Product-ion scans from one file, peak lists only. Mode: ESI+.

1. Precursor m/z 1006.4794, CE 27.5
low abundance (up to 5%): 80.0501, 96.0449, 313.1794 | less abundant (5 to 25%): 556.2538 | abundant (over 25%): 124.0394

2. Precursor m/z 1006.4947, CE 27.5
low abundance (up to 5%): 80.0501, 89.0602, 96.0449, 105.0703 | abundant (over 25%): 124.0394, 558.2482

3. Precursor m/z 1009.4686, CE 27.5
low abundance (up to 5%): 80.0501, 96.0449, 436.2115 | abundant (over 25%): 124.0394, 559.2431

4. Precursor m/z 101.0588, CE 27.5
low abundance (up to 5%): 56.0503, 58.0660, 74.0244, 83.0484, 85.0291, 85.0402 | less abundant (5 to 25%): 55.0299, 57.0456, 70.0533, 71.0611 | abundant (over 25%): 84.0562, 101.0587

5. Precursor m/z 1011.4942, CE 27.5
less abundant (5 to 25%): 151.0390, 239.0701, 251.0701, 267.0652, 335.1639, 363.1586, 405.1698, 407.1483, 407.1880, 433.1644, 435.1814, 451.1749, 461.1587, 479.1697, 497.1801, 527.2279, 571.2164, 589.2272, 787.4393, 831.4296 | abundant (over 25%): 121.0286, 849.4406

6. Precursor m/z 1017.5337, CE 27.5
low abundance (up to 5%): 81.0706, 91.0554, 95.0858, 105.0708, 107.0500, 119.0503, 121.0295, 147.0449, 158.0138 | abundant (over 25%): 1017.5330

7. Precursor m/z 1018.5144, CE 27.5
low abundance (up to 5%): 80.0501, 96.0448 | less abundant (5 to 25%): 498.2481 | abundant (over 25%): 124.0394

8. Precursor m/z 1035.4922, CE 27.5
low abundance (up to 5%): 73.0278, 79.0535, 81.0692, 85.0275, 91.0380, 91.0533, 93.0688, 95.0844, 97.0273, 121.0997, 243.0833, 357.1322, 375.1412, 383.1103, 593.2206, 897.4261, 916.4395 | less abundant (5 to 25%): 519.2922, 871.4434, 991.4982 | abundant (over 25%): 915.4334, 1035.4910

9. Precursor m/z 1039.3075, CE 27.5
low abundance (up to 5%): 73.0291, 85.0289, 95.0496, 97.0287, 203.0333, 257.0440, 285.0393, 373.0704 | less abundant (5 to 25%): 105.0338, 227.0335, 239.0335, 255.0284, 283.0231, 329.0803, 385.0705, 449.0862 | abundant (over 25%): 273.0390, 357.0752, 387.0857, 389.0649, 431.0757, 593.1282

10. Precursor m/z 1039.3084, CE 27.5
low abundance (up to 5%): 85.0290, 95.0497, 199.0386, 203.0338, 257.0445, 285.0391, 373.0700, 575.1191 | less abundant (5 to 25%): 105.0339, 227.0337, 239.0339, 255.0287, 283.0236, 329.0806, 385.0702, 387.0860, 389.0651, 449.0867 | abundant (over 25%): 273.0391, 357.0755, 431.0760, 593.1286

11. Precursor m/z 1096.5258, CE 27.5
low abundance (up to 5%): 96.0449 | less abundant (5 to 25%): 80.0501 | abundant (over 25%): 124.0394, 576.2586

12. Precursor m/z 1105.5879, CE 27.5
low abundance (up to 5%): 781.4570 | abundant (over 25%): 1105.5847

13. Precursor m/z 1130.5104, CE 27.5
less abundant (5 to 25%): 80.0500, 96.0448 | abundant (over 25%): 124.0393, 576.2582

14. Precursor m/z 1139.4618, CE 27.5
low abundance (up to 5%): 582.2283, 599.2341, 622.2516 | abundant (over 25%): 581.2250

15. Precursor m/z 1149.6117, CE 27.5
low abundance (up to 5%): 495.1632, 825.4446 | abundant (over 25%): 1149.6111

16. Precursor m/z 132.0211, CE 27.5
abundant (over 25%): 52.1466, 62.9958, 64.2137, 69.7165, 74.0244, 91.7352

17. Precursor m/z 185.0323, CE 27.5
less abundant (5 to 25%): 60.1551, 60.3351, 72.6867, 145.4163 | abundant (over 25%): 69.1515, 69.1557

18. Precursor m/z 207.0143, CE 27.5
low abundance (up to 5%): 57.8616, 65.6662, 66.2911, 74.8870, 139.2308, 186.3907 | less abundant (5 to 25%): 71.1080, 104.1075 | abundant (over 25%): 207.0142

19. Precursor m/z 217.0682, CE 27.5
low abundance (up to 5%): 115.9966, 119.0189, 159.9970 | abundant (over 25%): 217.0682

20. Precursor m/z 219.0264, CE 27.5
less abundant (5 to 25%): 69.0980, 84.0811, 106.9650 | abundant (over 25%): 94.0656, 219.0267

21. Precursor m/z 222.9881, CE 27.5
low abundance (up to 5%): 73.0477, 94.9301, 204.9773 | abundant (over 25%): 222.9881

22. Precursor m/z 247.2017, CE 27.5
low abundance (up to 5%): 60.0816 | abundant (over 25%): 104.1074

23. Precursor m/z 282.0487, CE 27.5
low abundance (up to 5%): 98.9758 | less abundant (5 to 25%): 282.0487 | abundant (over 25%): 150.0774

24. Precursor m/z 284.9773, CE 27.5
low abundance (up to 5%): 94.9299, 141.9497, 179.7974 | less abundant (5 to 25%): 270.0511 | abundant (over 25%): 284.9771

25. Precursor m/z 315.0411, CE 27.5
less abundant (5 to 25%): 55.8898, 56.9656, 70.0660, 72.0814, 106.0293, 124.0395, 134.9966, 152.0705, 211.8808 | abundant (over 25%): 69.9274, 84.0814, 86.0969, 98.9758, 116.9864, 129.1025, 158.0128, 274.9737, 315.0388

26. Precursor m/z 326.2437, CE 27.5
less abundant (5 to 25%): 167.0346 | abundant (over 25%): 70.0660, 98.9846, 100.0764, 124.1122, 326.2435

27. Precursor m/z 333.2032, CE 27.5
low abundance (up to 5%): 79.0550, 91.0547, 96.1116, 98.9847, 119.0859, 143.0856, 157.0676, 184.7975, 199.1494, 232.9650, 252.7210 | abundant (over 25%): 333.2031

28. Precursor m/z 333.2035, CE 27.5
low abundance (up to 5%): 70.0657, 81.0703, 93.0706, 98.9848, 107.0861, 123.0819, 150.0303, 165.1273, 279.8047, 300.2774 | abundant (over 25%): 333.2033

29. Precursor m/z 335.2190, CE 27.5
low abundance (up to 5%): 195.0996 | abundant (over 25%): 335.2191

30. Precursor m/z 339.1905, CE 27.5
low abundance (up to 5%): 55.0549, 57.0707, 67.0548, 69.0705, 79.0548, 81.0704, 83.0860, 93.0704, 95.0860, 97.1015, 109.1013, 119.0855, 127.0155, 133.1011, 145.1014, 157.1007, 171.1166, 181.1006, 274.9765, 279.2113, 283.1684 | abundant (over 25%): 339.1903

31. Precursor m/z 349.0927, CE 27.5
low abundance (up to 5%): 69.8509, 288.1616, 331.0815 | abundant (over 25%): 349.0924

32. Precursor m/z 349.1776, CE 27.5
abundant (over 25%): 67.0548, 79.0551, 81.0706, 93.0703, 95.0860, 107.0857, 109.1104, 147.1172, 265.8957, 349.1752

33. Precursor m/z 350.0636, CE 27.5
less abundant (5 to 25%): 70.0657, 72.0815, 84.0813, 120.0807, 126.9312, 138.0550, 142.1183, 147.0444 | abundant (over 25%): 350.0627

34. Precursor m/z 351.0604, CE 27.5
low abundance (up to 5%): 120.0810 | less abundant (5 to 25%): 113.0001 | abundant (over 25%): 127.0155

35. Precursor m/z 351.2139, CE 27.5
low abundance (up to 5%): 55.0551, 71.0867, 235.1299, 263.1237 | abundant (over 25%): 351.2140

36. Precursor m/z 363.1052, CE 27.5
less abundant (5 to 25%): 56.0500, 56.9655, 70.0660, 72.0815, 83.0498, 84.0449, 84.0814, 86.0972, 98.9755, 98.9847, 138.0546, 141.0188, 147.0439, 166.0504, 199.0248, 202.1069, 210.7594, 227.0190, 319.0834, 345.0597, 354.2721 | abundant (over 25%): 363.1069

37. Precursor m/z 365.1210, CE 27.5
low abundance (up to 5%): 86.0973, 93.9414, 114.0919, 127.0155, 129.1024, 234.1361, 264.8379, 285.1920, 290.9904 | less abundant (5 to 25%): 70.0660, 84.0811, 120.0812, 153.0315, 240.1006 | abundant (over 25%): 365.1215

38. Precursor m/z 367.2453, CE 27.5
low abundance (up to 5%): 67.0550, 69.0707, 91.0552, 93.0704, 95.0859, 249.1472, 349.2374 | abundant (over 25%): 367.2453

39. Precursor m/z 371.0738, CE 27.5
less abundant (5 to 25%): 50.9345, 70.0659, 70.0957, 84.0446, 84.0811, 91.0576, 97.0285, 101.0602, 111.0443, 126.0109, 129.0544, 239.9681 | abundant (over 25%): 371.0732

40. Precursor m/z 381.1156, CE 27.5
low abundance (up to 5%): 57.0707, 70.0658, 86.0971, 97.0290, 110.0717, 136.0616, 219.0293 | abundant (over 25%): 381.1154

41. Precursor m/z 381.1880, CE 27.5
low abundance (up to 5%): 53.9246, 67.0549, 81.0701, 91.0553, 93.0702, 95.0496, 105.0701, 121.0287, 261.0733 | abundant (over 25%): 381.1877

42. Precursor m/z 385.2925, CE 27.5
low abundance (up to 5%): 385.1906 | abundant (over 25%): 385.2918

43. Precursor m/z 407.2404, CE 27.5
low abundance (up to 5%): 58.0164, 69.0342, 81.0707, 92.0117, 107.0859, 111.0447, 119.0867, 124.0395, 137.8978, 145.1011, 153.1424, 169.1020, 185.1328, 195.1173, 343.2966, 354.0266 | abundant (over 25%): 407.2403

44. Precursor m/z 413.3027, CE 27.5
low abundance (up to 5%): 60.0563, 65.0394, 68.9979, 70.0658, 96.0450, 121.0285, 131.0490, 191.0351, 207.0298, 216.0289, 217.0133, 217.0321, 218.0164, 249.0393, 250.0435, 308.0845, 309.0895, 309.9951, 336.0874, 354.1049, 381.1252 | abundant (over 25%): 413.3025

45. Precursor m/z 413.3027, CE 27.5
low abundance (up to 5%): 60.0563, 65.0394, 68.9979, 70.0658, 96.0450, 121.0285, 131.0490, 191.0351, 207.0298, 216.0289, 217.0133, 217.0321, 218.0164, 249.0393, 250.0435, 308.0845, 309.0895, 309.9951, 336.0874, 354.1049, 381.1252 | abundant (over 25%): 413.3025

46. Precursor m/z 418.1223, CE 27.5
less abundant (5 to 25%): 69.0496, 204.8175, 310.9409 | abundant (over 25%): 374.1320

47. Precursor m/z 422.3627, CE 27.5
less abundant (5 to 25%): 147.1165 | abundant (over 25%): 67.0549, 69.0706, 79.0548, 81.0704, 83.0497, 83.0857, 91.0548, 93.0701, 95.0859, 107.0857, 109.0646, 109.1014, 119.0851, 121.1011, 123.0804, 124.0398, 149.0604, 179.1428, 330.2500, 331.2627, 422.3574

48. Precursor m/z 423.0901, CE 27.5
low abundance (up to 5%): 203.0556, 261.0370, 272.0157 | abundant (over 25%): 423.0898

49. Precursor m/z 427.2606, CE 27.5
less abundant (5 to 25%): 71.0862, 93.0699, 95.0494, 121.0647, 124.0393, 125.0423, 157.1010, 173.1331, 297.6758 | abundant (over 25%): 427.2604

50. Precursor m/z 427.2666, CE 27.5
low abundance (up to 5%): 117.0483 | abundant (over 25%): 427.2663

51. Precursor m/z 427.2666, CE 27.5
low abundance (up to 5%): 69.6215, 335.3075 | abundant (over 25%): 427.2665

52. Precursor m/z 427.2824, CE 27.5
low abundance (up to 5%): 91.0549, 124.0396, 351.1823 | abundant (over 25%): 427.2817

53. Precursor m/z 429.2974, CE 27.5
low abundance (up to 5%): 286.0497, 291.1127 | abundant (over 25%): 429.2973

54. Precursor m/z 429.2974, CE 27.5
less abundant (5 to 25%): 429.1877 | abundant (over 25%): 429.2973

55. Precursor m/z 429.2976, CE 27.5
low abundance (up to 5%): 81.0705, 93.0701, 95.0496, 95.0863, 105.0703, 124.0395, 149.0239, 193.0502, 349.1693, 411.2896 | abundant (over 25%): 429.2973

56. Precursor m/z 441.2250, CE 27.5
less abundant (5 to 25%): 67.0550, 69.0340, 69.0707, 81.0703, 83.0610, 84.0451, 85.0292, 97.0287, 121.0285, 124.0395, 127.0155, 129.0664, 130.0499, 145.0646, 151.0750, 165.9979, 168.0912, 169.0141, 202.9860, 296.7739, 367.1801 | abundant (over 25%): 441.2232

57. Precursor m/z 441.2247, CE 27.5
low abundance (up to 5%): 83.0610, 127.0155, 312.2658 | less abundant (5 to 25%): 129.0664 | abundant (over 25%): 441.2251

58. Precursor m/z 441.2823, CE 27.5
low abundance (up to 5%): 69.3349 | abundant (over 25%): 441.2823

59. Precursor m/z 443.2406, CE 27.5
low abundance (up to 5%): 79.8689, 391.8038, 425.3049 | less abundant (5 to 25%): 151.0747 | abundant (over 25%): 443.2410

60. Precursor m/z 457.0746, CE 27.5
low abundance (up to 5%): 110.9759, 121.0526, 121.0618, 121.9230, 146.9969, 194.0592, 287.0424, 352.3323 | less abundant (5 to 25%): 70.0659, 85.0291, 86.0968, 98.9758, 116.9864, 219.0166, 237.0276, 371.0645, 389.0731, 413.0823 | abundant (over 25%): 457.0722

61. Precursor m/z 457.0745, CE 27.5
low abundance (up to 5%): 53.9036, 56.9655, 110.9761, 111.0589, 116.9861, 128.9861, 139.9180, 228.9048, 229.0039, 248.0179, 371.0655, 420.3095 | less abundant (5 to 25%): 98.9761, 230.0102, 237.0293, 287.0446, 389.0758, 413.0845 | abundant (over 25%): 457.0747

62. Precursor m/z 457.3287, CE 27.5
low abundance (up to 5%): 67.0549, 81.0707, 105.0704, 371.2539, 397.3074 | abundant (over 25%): 457.3286

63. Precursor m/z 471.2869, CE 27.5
less abundant (5 to 25%): 56.0796, 57.0707, 89.0601, 119.0856, 119.9332, 268.9183, 307.2971 | abundant (over 25%): 471.2865

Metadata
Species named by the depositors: Scutellaria barbata
MS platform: Q Exactive
Dataset: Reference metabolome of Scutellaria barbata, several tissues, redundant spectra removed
